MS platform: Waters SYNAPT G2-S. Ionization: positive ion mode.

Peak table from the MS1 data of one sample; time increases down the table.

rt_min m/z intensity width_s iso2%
11.90 259.116 5.2e2 92 -
11.90 229.108 4.2e2 56 -
11.90 326.887 4.2e2 44 -
11.90 727.433 3.5e2 20 -
11.90 203.129 3.1e2 39 -
11.90 179.120 3.0e2 20 -
11.90 724.951 2.7e2 23 -
11.90 283.173 2.6e2 60 -
11.90 817.662 2.5e2 28 -
11.90 155.156 1.9e2 28 -
11.95 377.121 4.5e2 163 -
11.95 478.836 3.7e2 48 -
11.95 702.944 3.2e2 15 -
11.95 661.394 2.6e2 20 -
11.95 182.129 2.6e2 105 -
11.95 138.068 2.5e2 28 -
11.95 303.141 2.3e2 41 -
12.03 483.178 7.0e2 23 -
12.03 351.096 5.1e2 20 -
12.03 399.178 4.5e2 23 -
12.03 232.170 3.1e2 107 -
12.03 428.373 3.0e2 20 -
12.03 273.132 2.9e2 36 -
12.03 205.144 2.8e2 52 -
12.03 241.177 2.3e2 36 -
12.03 279.193 2.0e2 44 -
12.03 329.158 1.9e2 39 -
12.09 467.205 1.3e3 16 -
12.09 204.125 4.9e2 192 -
12.09 167.080 4.2e2 216 -
12.09 172.153 2.9e2 63 -
12.09 221.075 2.5e2 36 -
12.09 275.890 2.1e2 31 -
12.17 125.083 3.4e3 252 -
12.17 273.167 2.6e3 248 -
12.17 179.064 1.4e3 243 -
12.17 152.119 7.5e2 87 -
12.17 246.204 3.5e2 24 -
12.17 301.144 3.1e2 31 -
12.17 153.068 2.8e2 23 -
12.17 520.819 2.3e2 44 -
12.17 133.087 2.2e2 41 -
12.17 110.061 2.0e2 59 -
12.17 155.118 1.9e2 48 -
12.17 206.140 1.9e2 56 -
12.23 191.118 3.2e2 67 -
12.23 612.177 2.8e2 36 -
12.23 360.363 2.8e2 59 -
12.23 251.101 2.3e2 28 -
12.23 624.846 2.2e2 72 -
12.23 121.077 2.2e2 28 -
12.23 844.787 1.8e2 21 -
12.30 696.007 4.9e2 15 -
12.30 192.138 4.2e2 31 -
12.30 258.137 3.2e2 39 -
12.30 232.155 2.5e2 36 -
12.30 430.243 2.4e2 43 -
12.30 140.094 2.0e2 36 -
12.36 122.097 1.6e3 232 -
12.36 339.160 4.3e2 49 -
12.36 280.097 4.2e2 87 -
12.36 147.092 4.1e2 146 -
12.36 216.126 3.6e2 41 -
12.36 504.846 3.6e2 39 -
12.36 151.087 3.3e2 139 -
12.36 204.113 2.3e2 39 -
12.42 387.135 4.1e2 28 -
12.42 166.122 3.7e2 48 -
12.42 373.220 3.6e2 76 -
12.42 136.049 3.4e2 72 -
12.42 239.149 2.7e2 48 -
12.42 327.904 2.7e2 51 -
12.50 110.072 1.2e3 244 -
12.50 371.162 1.0e3 33 -
12.50 166.110 4.8e2 179 -
12.50 355.287 4.3e2 36 -
12.50 202.134 3.7e2 43 -
12.50 845.701 3.0e2 52 -
12.50 414.268 2.9e2 67 -
12.50 193.111 2.0e2 20 -
12.55 354.285 1.0e3 84 -
12.55 289.069 3.6e2 80 -
12.55 272.155 2.5e2 35 -
12.55 377.212 1.7e2 24 -
12.63 339.157 7.9e2 31 -
12.63 333.095 6.0e2 52 -
12.63 725.030 2.6e2 20 -
12.63 177.139 2.2e2 67 -
12.63 168.139 1.7e2 31 -
12.69 136.113 8.6e2 87 -
12.69 139.915 6.1e2 59 -
12.69 134.072 4.8e2 61 -
12.69 167.093 4.7e2 56 -
12.69 313.236 3.0e2 69 -
12.69 165.140 2.4e2 33 -
12.69 126.067 2.1e2 36 -
12.77 111.092 8.4e2 235 -
12.77 133.077 5.1e2 36 -
12.77 176.082 2.7e2 48 -
12.77 155.155 2.7e2 44 -
12.77 180.067 2.4e2 28 -
12.77 256.265 2.2e2 33 -
12.83 130.066 6.4e2 56 -
12.83 181.111 5.4e2 16 -
12.83 216.128 5.2e2 84 -
12.83 343.173 3.3e2 56 -
12.83 267.098 3.1e2 59 -
12.83 377.119 3.0e2 49 -
12.83 257.100 2.6e2 60 -
12.83 318.122 2.5e2 31 -
12.83 437.873 2.1e2 28 -
12.83 200.238 2.0e2 31 -
12.83 489.192 1.8e2 28 -
12.88 311.257 7.0e2 56 -
12.88 178.134 3.8e2 43 -
12.88 189.052 2.9e2 39 -
12.88 132.080 2.5e2 59 -
12.88 314.342 1.8e2 31 -
12.96 289.125 5.2e2 35 -
12.96 313.163 4.3e2 51 -
12.96 153.103 4.1e2 72 -
12.96 246.207 3.3e2 44 -
12.96 166.135 2.6e2 79 -
12.96 299.146 1.9e2 33 -
12.96 533.216 1.9e2 24 -
13.02 138.103 1.2e3 235 -
13.02 107.967 7.2e2 56 -
13.02 381.110 5.0e2 25 -
13.02 152.083 4.2e2 48 -
13.02 286.310 3.1e2 28 -
13.02 172.154 3.0e2 35 -
13.02 208.145 2.0e2 48 -
13.10 536.165 3.3e3 13 -
13.10 168.114 5.5e2 92 -
13.10 385.292 3.4e2 120 -
13.10 329.195 3.1e2 64 -
13.10 221.140 2.3e2 36 -
13.15 102.128 1.6e3 16 -
13.15 271.188 8.2e2 171 -
13.15 420.883 7.6e2 28 -
13.15 447.903 6.8e2 20 -
13.15 123.941 6.8e2 68 -
13.15 139.124 4.9e2 28 -
13.15 239.088 3.9e2 59 -
13.15 194.128 3.5e2 64 -
13.15 453.850 2.9e2 52 -
13.15 303.105 2.3e2 56 -
13.23 144.983 2.6e3 44 -
13.23 105.955 2.6e3 20 -
13.23 122.925 2.6e3 20 -
13.23 232.897 2.2e3 28 -
13.23 413.266 1.8e3 25 -
13.23 216.923 1.6e3 20 -
13.23 213.111 1.6e3 244 -
13.23 436.858 1.5e3 15 -
13.23 530.848 1.4e3 15 -
13.23 844.780 1.3e3 15 -
13.23 146.981 1.2e3 25 -
13.23 640.822 1.2e3 15 -
13.23 248.871 1.2e3 15 -
13.23 368.871 1.1e3 20 -
13.23 708.809 1.0e3 20 -
13.23 162.103 9.4e2 104 -
13.23 792.767 9.2e2 15 -
13.23 395.888 8.3e2 20 -
13.23 370.868 7.6e2 15 -
13.23 294.938 7.6e2 20 -
13.23 504.846 7.6e2 15 -
13.23 234.895 7.4e2 40 -
13.23 175.133 7.3e2 127 -
13.23 441.296 7.1e2 20 -
13.23 128.144 7.0e2 15 -
13.23 243.942 6.8e2 51 -
13.23 326.886 6.8e2 15 -
13.23 136.088 6.8e2 56 -
13.23 112.896 5.7e2 20 -
13.23 103.076 5.6e2 107 -
13.23 250.867 5.4e2 59 -
13.23 520.819 5.4e2 20 -
13.23 429.319 5.4e2 23 -
13.23 464.863 5.3e2 12 -
13.23 658.789 5.3e2 16 -
13.23 379.914 5.1e2 28 -
13.23 574.830 5.0e2 20 -
13.23 642.823 4.9e2 15 -
13.23 787.588 4.8e2 28 -
13.23 218.919 4.4e2 28 -
13.23 221.164 4.2e2 12 -
13.23 356.191 4.1e2 43 -
13.23 354.892 3.8e2 20 -
13.23 398.240 3.7e2 92 -
13.23 745.593 3.5e2 31 -
13.23 292.073 3.2e2 25 -
13.23 283.223 3.1e2 59 -
13.23 435.167 2.6e2 68 -
13.29 566.889 3.2e3 12 -
13.29 106.951 2.9e3 20 -
13.29 786.824 2.8e3 12 -
13.29 650.850 2.8e3 12 -
13.29 462.862 2.7e3 15 -
